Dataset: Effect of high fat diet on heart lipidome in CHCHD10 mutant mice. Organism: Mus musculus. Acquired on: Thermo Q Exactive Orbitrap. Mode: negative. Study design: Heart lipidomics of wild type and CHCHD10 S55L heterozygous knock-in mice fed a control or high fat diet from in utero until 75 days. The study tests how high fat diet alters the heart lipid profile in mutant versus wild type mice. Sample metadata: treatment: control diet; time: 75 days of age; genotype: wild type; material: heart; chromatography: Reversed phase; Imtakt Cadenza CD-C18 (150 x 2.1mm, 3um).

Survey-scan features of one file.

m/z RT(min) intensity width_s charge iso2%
1000.522 20.44 6.8e4 11 - -
1477.938 20.44 5.4e4 26 1 -
945.514 20.44 4.9e4 11 - -
868.645 20.46 2.1e5 11 1 -
934.657 20.46 1.3e5 11 1 -
1368.118 20.46 1.3e5 7 1 -
931.542 20.46 1.0e5 11 - -
982.539 20.46 7.3e4 12 1 -
1344.120 20.46 6.3e4 7 1 51
890.728 20.46 5.2e4 8 1 -
564.535 20.48 4.3e5 9 1 -
724.520 20.48 2.2e5 9 1 -
709.459 20.48 9.6e4 9 1 -
876.714 20.48 6.3e4 8 - -
725.380 20.48 5.6e4 7 - -
689.402 20.50 1.3e5 8 1 60
736.567 20.50 1.1e5 11 - -
751.622 20.50 8.9e4 12 1 -
727.375 20.50 5.8e4 6 - -
699.431 20.52 5.7e4 9 - -
393.172 20.52 5.3e4 27 - -
778.358 20.52 4.6e4 6 - -
595.543 20.54 2.2e5 9 1 -
659.559 20.54 1.6e5 9 1 -
905.567 20.54 8.1e4 7 - -
652.546 20.54 7.9e4 13 - -
594.548 20.54 5.4e4 9 - -
585.514 20.54 4.8e4 9 - -
780.355 20.54 4.6e4 7 - -
712.566 20.56 3.2e5 8 1 14
848.579 20.56 2.7e5 12 - -
662.574 20.56 2.6e5 14 1 12
1016.727 20.56 2.4e5 8 1 18
790.577 20.56 2.0e5 8 1 -
889.574 20.56 1.7e5 9 1 -
642.569 20.56 1.0e5 11 1 -
916.563 20.56 9.7e4 20 1 -
784.587 20.56 9.1e4 14 1 -
862.553 20.56 8.3e4 15 - -
956.561 20.56 7.3e4 5 1 -
867.588 20.56 6.3e4 11 - -
379.156 20.56 5.5e4 12 - -
632.540 20.56 5.3e4 8 - -
762.604 20.58 3.8e5 11 1 13
679.564 20.58 2.3e5 13 1 -
873.583 20.58 1.6e5 15 1 -
940.563 20.58 8.3e4 26 1 -
1239.780 20.58 7.4e4 28 1 -
732.554 20.58 6.6e4 11 1 -
758.572 20.60 5.2e5 11 1 12
590.550 20.60 3.2e5 12 - -
864.575 20.60 1.1e5 5 - -
788.618 20.60 8.9e4 12 1 -
715.418 20.60 8.1e4 7 1 71
870.656 20.60 7.0e4 18 - -
822.601 20.62 3.4e5 16 1 -
826.561 20.62 7.5e4 13 1 -
675.537 20.62 6.8e4 13 1 -
954.644 20.62 5.5e4 11 1 -
903.649 20.62 5.3e4 7 - -
725.447 20.62 4.7e4 7 - -
808.585 20.64 1.2e5 11 1 -
996.617 20.64 1.2e5 11 1 -
945.617 20.64 1.1e5 9 1 -
1007.701 20.64 7.5e4 8 1 -
735.475 20.64 6.9e4 11 1 -
1058.699 20.64 6.5e4 9 1 -
884.737 20.64 4.9e4 11 - -
877.630 20.66 5.0e5 12 1 12
591.553 20.66 1.6e5 11 1 -
844.647 20.66 1.6e5 6 1 -
770.533 20.66 1.5e5 9 1 -
841.572 20.66 1.5e5 9 1 -
936.670 20.66 1.2e5 11 1 -
959.643 20.66 8.7e4 12 1 -
777.638 20.66 8.7e4 13 - -
680.586 20.66 5.7e4 9 - -
1013.604 20.66 5.4e4 8 - -
944.602 20.66 5.1e4 12 - -
1000.609 20.66 5.0e4 9 - -
1078.626 20.66 4.9e4 8 - -
797.649 20.68 5.7e5 9 1 14
1383.874 20.68 2.9e5 9 1 38
1010.642 20.68 1.5e5 11 1 -
705.580 20.68 1.3e5 8 1 -
658.546 20.68 9.5e4 12 - -
766.576 20.68 8.1e4 8 - -
787.523 20.68 6.9e4 9 - -
800.620 20.68 6.8e4 11 1 -
1370.132 20.68 6.2e4 7 1 -
678.564 20.68 5.7e4 6 - -
944.707 20.68 5.3e4 9 - -
889.669 20.68 5.3e4 12 - -
824.601 20.68 5.3e4 12 - -
942.653 20.70 4.9e5 11 1 14
796.548 20.70 4.1e5 13 1 -
941.637 20.70 2.0e5 9 - -
850.610 20.70 2.0e5 13 - -
774.582 20.70 2.0e5 9 1 -
1591.255 20.70 1.8e5 8 1 62
688.589 20.70 1.7e5 15 1 -
872.684 20.70 1.7e5 8 1 -
902.610 20.70 1.7e5 9 1 -
813.539 20.70 1.4e5 14 1 -
692.342 20.70 1.4e5 7 1 -
1541.239 20.70 1.3e5 9 1 44
987.635 20.70 1.3e5 11 1 -
998.754 20.70 1.2e5 10 1 -
1002.600 20.70 1.0e5 9 - -
214.422 20.70 9.5e4 9 - -
695.547 20.70 9.4e4 19 1 -
932.621 20.70 7.8e4 16 - -
1055.623 20.70 5.5e4 6 - -
971.654 20.70 5.4e4 8 1 -
1044.610 20.70 5.0e4 5 - -
993.651 20.71 5.0e5 11 1 16
870.623 20.71 3.8e5 12 1 28
851.614 20.71 2.4e5 9 1 -
909.645 20.71 1.2e5 9 - -
819.662 20.71 1.2e5 10 1 -
1061.641 20.71 1.2e5 9 1 -
983.621 20.71 1.1e5 8 - -
1009.626 20.71 7.8e4 9 - -
1005.608 20.71 6.0e4 7 - -
790.598 20.71 5.3e4 12 - -
214.673 20.71 4.9e4 7 - -
910.655 20.75 2.0e5 10 - -
750.582 20.75 1.2e5 12 1 -
1515.222 20.75 1.1e5 9 1 52
837.633 20.75 6.5e4 8 - -
474.286 20.75 4.5e4 5 - -
846.667 20.77 2.0e5 9 - -
814.641 20.77 1.7e5 9 1 33
863.688 20.77 1.6e5 9 1 -
1565.237 20.77 1.6e5 8 1 68
918.643 20.79 1.0e5 16 - -
883.692 20.79 7.5e4 12 1 -
831.021 20.79 5.3e4 6 1 -
299.259 20.79 5.2e4 52 - -
961.619 20.81 2.2e5 12 1 -
883.630 20.81 2.0e5 12 - -
207.918 20.81 1.4e5 12 - -
208.169 20.81 6.5e4 9 - -
1044.706 20.81 5.4e4 8 - -
651.951 20.81 4.5e4 13 - -
915.627 20.83 3.0e5 19 - -
912.672 20.83 1.9e5 12 - -
972.741 20.83 1.4e5 12 1 30
945.643 20.83 8.3e4 8 1 40
979.593 20.83 7.0e4 13 1 78
1097.830 20.83 5.1e4 11 1 -
1040.728 20.83 4.7e4 12 - -
889.619 20.85 2.9e5 14 1 40
704.562 20.85 2.2e5 7 - -
894.623 20.85 1.8e5 12 1 20
976.587 20.85 1.3e5 12 1 -
983.610 20.85 1.2e5 12 - -
957.606 20.85 1.0e5 13 1 43
798.565 20.85 8.6e4 12 1 -
1029.605 20.85 7.9e4 13 1 -
793.598 20.85 4.8e4 24 - -
870.668 20.87 1.9e5 9 1 -
1568.252 20.87 8.4e4 11 1 -
1481.967 20.87 7.6e4 25 - -
984.626 20.89 2.3e5 16 1 21
1035.625 20.89 1.4e5 14 1 20
1001.614 20.89 7.5e4 12 - -
724.574 20.89 4.8e4 19 - -
1163.751 20.91 2.0e5 19 1 28
933.630 20.91 1.5e5 15 1 14
888.661 20.91 1.2e5 12 - -
1018.597 20.91 7.0e4 14 1 -
974.596 20.91 5.4e4 15 - -
954.645 20.91 5.4e4 13 1 -
843.592 20.91 4.6e4 25 - -
822.566 20.93 3.0e5 9 1 -
612.558 20.93 2.4e5 9 1 -
839.556 20.93 1.5e5 9 1 -
906.610 20.93 1.1e5 16 1 -
792.593 20.93 9.3e4 11 - -
1052.614 20.93 8.7e4 12 1 -
890.551 20.93 7.6e4 8 - -
1480.958 20.93 7.1e4 22 - -
629.549 20.95 2.1e5 9 1 -
1211.750 20.95 1.4e5 19 - -
817.572 20.95 5.7e4 8 - -
844.654 20.97 3.5e5 9 1 -
769.625 20.99 1.2e5 9 1 -
848.618 21.03 2.5e5 8 1 14
692.545 21.03 1.8e5 8 1 -
1024.739 21.03 9.4e4 11 1 -
940.568 21.03 8.0e4 11 - -
578.552 21.03 6.8e4 9 1 -
840.576 21.05 3.8e5 9 1 20
726.582 21.05 3.0e5 9 1 13
872.580 21.05 2.8e5 9 1 -
857.566 21.05 2.3e5 9 1 13
889.570 21.05 1.4e5 11 - -
674.578 21.05 1.4e5 19 1 -
866.593 21.05 1.4e5 13 1 -
